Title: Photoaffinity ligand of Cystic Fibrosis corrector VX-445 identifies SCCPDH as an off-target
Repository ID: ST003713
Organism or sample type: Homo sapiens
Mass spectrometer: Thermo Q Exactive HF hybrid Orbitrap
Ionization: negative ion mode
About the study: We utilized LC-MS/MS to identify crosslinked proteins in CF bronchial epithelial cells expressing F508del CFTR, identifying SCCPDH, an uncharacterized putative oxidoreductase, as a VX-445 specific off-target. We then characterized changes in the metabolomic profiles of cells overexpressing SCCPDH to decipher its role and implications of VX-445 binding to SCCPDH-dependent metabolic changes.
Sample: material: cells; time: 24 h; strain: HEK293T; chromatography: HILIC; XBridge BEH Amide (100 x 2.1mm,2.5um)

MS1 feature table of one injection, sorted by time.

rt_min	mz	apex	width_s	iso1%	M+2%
1.81	116.995	4.4e4	27	-	-
1.81	246.093	4.7e4	4	-	-
1.81	84.951	3.1e4	4	-	-
1.82	245.102	6.2e4	4	-	-
1.82	267.075	3.5e4	7	-	-
1.82	305.003	2.3e4	38	-	-
1.82	136.862	3.5e4	4	-	-
1.82	245.104	2.6e4	5	-	-
1.82	438.168	5.5e4	3	-	-
1.82	375.157	3.3e4	4	-	-
1.82	153.981	2.6e4	6	-	-
1.83	473.005	2.8e4	23	-	-
1.83	255.026	2.7e4	21	-	-
1.83	74.025	2.4e4	3	-	-
1.84	515.015	2.6e4	33	-	-
1.84	158.082	3.6e4	6	-	-
1.85	170.045	3.8e4	3	-	-
1.85	354.052	3.1e4	12	-	-
1.85	117.055	2.1e5	8	-	-
1.85	212.998	2.2e4	3	-	-
1.85	106.041	1.0e5	1	-	-
1.86	353.049	1.5e5	13	-	-
1.87	144.066	4.5e4	4	-	-
1.87	342.088	4.3e4	12	-	-
1.88	160.841	2.2e4	3	-	-
1.88	130.058	6.6e4	13	-	-
1.89	106.041	5.1e4	1	-	-
1.89	173.045	4.0e4	5	-	-
1.89	187.861	6.6e4	2	-	-
1.89	189.858	4.0e4	2	-	-
1.89	212.997	2.3e4	2	-	-
1.90	197.807	3.3e4	3	-	-
1.90	195.810	2.4e4	3	-	-
1.91	106.041	8.9e4	1	-	-
1.91	245.903	2.6e4	1	-	-
1.92	201.997	4.1e4	6	-	-
1.92	136.862	3.8e4	7	-	-
1.93	298.930	5.5e4	6	-	-
1.93	178.050	5.2e4	5	-	-
1.93	216.944	3.7e4	5	-	-
1.94	99.009	9.2e4	4	-	-
1.94	236.093	8.0e4	8	14	-
1.94	477.001	2.5e4	5	-	-
1.95	171.066	7.1e4	5	-	-
1.95	127.076	2.9e4	4	-	-
1.95	243.891	2.7e4	3	-	-
1.95	233.934	5.1e4	5	-	-
1.96	159.886	4.7e4	10	-	-
1.96	563.016	2.2e4	8	-	-
1.96	186.905	2.4e4	11	-	-
1.96	90.010	4.3e4	3	-	-
1.96	134.894	3.8e4	10	-	-
1.96	197.906	3.1e4	9	-	-
1.96	821.568	2.5e4	5	-	-
1.97	248.922	1.2e5	12	-	-
1.97	245.903	1.0e5	4	-	-
1.97	246.895	8.6e4	9	-	-
1.97	247.898	4.5e4	9	-	-
1.97	110.975	1.5e5	12	-	-
1.97	165.019	7.0e4	4	-	-
1.97	451.039	2.9e4	4	-	-
1.98	243.892	3.7e4	4	-	-
1.98	248.893	2.8e4	8	-	-
1.99	137.035	1.0e5	8	-	-
1.99	161.913	6.8e4	8	-	-
1.99	93.046	6.4e4	7	-	-
1.99	115.920	3.7e4	14	-	-
1.99	89.024	1.8e5	21	-	-
1.99	103.920	1.5e5	10	-	-
1.99	497.168	3.6e4	20	38	-
1.99	239.904	1.4e5	9	-	-
1.99	245.903	1.0e5	2	-	-
1.99	136.862	3.0e4	1	-	-
1.99	265.912	2.8e4	7	-	-
1.99	231.943	2.6e4	9	-	-
2.00	242.896	3.0e4	9	-	-
2.01	244.897	1.1e5	9	-	-
2.01	213.916	4.8e4	10	-	-
2.01	246.892	2.6e4	6	-	-
2.02	240.902	1.9e5	9	-	-
2.03	245.903	1.0e5	4	-	-
2.03	249.892	7.6e4	9	-	-
2.03	106.041	1.2e5	2	-	-
2.04	216.877	1.2e5	13	-	-
2.04	149.912	2.5e4	9	-	-
2.04	590.381	3.8e4	9	-	-
2.05	186.897	2.7e4	8	-	-
2.06	168.886	7.6e4	10	-	-
2.06	310.967	3.8e4	6	-	-
2.06	224.908	2.7e4	7	-	-
2.06	157.050	2.3e4	7	-	-
2.07	122.893	7.5e4	13	-	-
2.08	212.884	2.9e4	9	-	-
2.09	197.807	3.7e4	7	-	-
2.09	195.810	2.7e4	7	-	-
2.09	124.890	2.5e4	7	-	-
2.09	170.883	2.4e4	9	-	-
2.10	187.861	7.5e4	5	-	-
2.10	134.864	8.2e4	29	-	-
2.10	106.041	7.1e4	2	-	-
